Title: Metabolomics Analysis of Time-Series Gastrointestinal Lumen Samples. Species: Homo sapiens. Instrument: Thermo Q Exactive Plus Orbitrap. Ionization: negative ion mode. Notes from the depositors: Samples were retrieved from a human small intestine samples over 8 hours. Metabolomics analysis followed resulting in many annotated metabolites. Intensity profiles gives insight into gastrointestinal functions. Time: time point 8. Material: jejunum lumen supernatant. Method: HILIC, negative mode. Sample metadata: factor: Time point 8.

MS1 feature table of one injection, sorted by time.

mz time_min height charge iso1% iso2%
114.023 5.12 1.6e5 - - -
75.007 5.12 1.5e5 - - -
215.031 5.12 1.0e5 - - -
377.108 5.12 9.6e4 - - -
187.041 5.12 1.8e5 - - -
61.987 5.13 2.5e5 - - -
182.044 5.13 1.6e5 1 11 -
133.013 5.13 1.6e5 - - -
134.893 5.13 1.4e5 - - -
135.025 5.13 1.3e5 - - -
179.055 5.13 1.3e5 1 13 -
101.023 5.13 1.1e5 - - -
103.002 5.14 2.7e5 - - -
90.026 5.14 1.8e5 - - -
224.061 5.15 1.8e5 2 22 -
236.055 5.16 2.4e5 - - -
117.018 5.17 1.1e5 - - -
115.019 5.17 5.3e5 - - -
132.866 5.18 6.3e5 - - -
116.927 5.18 2.7e5 - - -
112.984 5.18 3.3e5 1 3 -
115.919 5.19 3.2e5 - - -
156.065 5.19 2.3e5 1 8 -
115.013 5.21 2.5e5 - - -
158.019 5.21 2.3e5 1 5 -
323.621 5.21 1.3e5 2 36 -
201.025 5.22 2.8e5 1 6 -
114.023 5.23 1.3e5 - - -
134.864 5.24 6.2e5 - - -
115.019 5.24 4.8e5 - - -
112.984 5.24 3.7e5 - - -
160.934 5.24 1.1e5 - - -
61.987 5.24 2.5e5 - - -
116.927 5.24 2.6e5 - - -
65.013 5.25 2.0e5 - - -
281.087 5.25 9.5e4 - - -
524.267 5.26 1.0e5 1 33 -
65.013 5.29 2.3e5 - - -
224.061 5.29 5.6e5 2 22 -
169.832 5.29 2.8e5 - - -
514.269 5.30 3.3e5 1 35 6
61.987 5.30 1.8e5 - - -
160.840 5.31 2.7e5 - - -
167.835 5.31 2.4e5 - - -
171.830 5.31 1.4e5 - - -
257.818 5.31 1.1e5 - - -
510.251 5.31 6.8e5 1 36 -
162.838 5.31 2.8e5 - - -
197.807 5.31 2.7e5 - - -
512.769 5.31 2.1e5 1 17 -
195.810 5.31 2.1e5 - - -
534.249 5.31 2.0e5 1 29 -
254.622 5.31 1.6e5 - - -
199.804 5.31 1.3e5 - - -
128.067 5.31 1.2e5 - - -
339.092 5.32 9.2e4 - - -
277.095 5.33 2.5e5 1 14 34
144.922 5.33 1.4e5 - - -
133.013 5.33 9.3e4 - - -
103.002 5.33 5.1e5 1 4 -
100.932 5.33 4.5e5 - - -
61.987 5.33 1.6e5 - - -
304.114 5.33 1.2e5 1 11 -
75.007 5.34 4.7e5 1 2 -
115.019 5.34 3.0e5 - - -
483.244 5.34 2.4e5 1 26 -
345.129 5.34 1.0e5 1 16 -
615.367 5.34 9.7e4 1 38 -
103.002 5.34 5.3e5 1 4 -
203.159 5.35 3.6e5 1 7 -
263.076 5.35 2.4e5 1 9 -
390.238 5.35 1.7e5 - - -
155.033 5.35 1.7e5 1 10 -
207.050 5.35 1.5e5 1 8 -
293.033 5.36 1.8e5 - - -
353.108 5.36 1.8e5 1 15 -
90.026 5.36 1.6e5 - - -
282.155 5.37 1.1e5 1 12 -
395.118 5.37 9.8e4 1 22 -
225.068 5.37 2.0e5 2 25 -
238.129 5.37 1.6e5 1 12 -
157.010 5.37 1.3e5 - - -
184.073 5.37 9.3e4 - - -
201.037 5.37 9.1e4 - - -
462.285 5.38 1.8e5 1 31 -
142.997 5.38 1.2e5 - - -
512.303 5.39 6.7e5 1 32 5
449.253 5.39 1.2e5 1 29 -
133.049 5.39 9.1e4 - - -
61.987 5.40 2.0e5 - - -
504.332 5.41 2.2e5 1 35 6
191.055 5.41 1.2e5 - - -
65.013 5.42 1.7e5 - - -
251.078 5.42 4.6e5 1 11 -
87.007 5.42 4.2e5 1 3 10
61.987 5.42 2.7e5 - - -
116.927 5.42 2.5e5 - - -
115.919 5.42 2.2e5 - - -
285.118 5.43 5.7e5 1 13 3
112.984 5.43 4.2e5 - - -
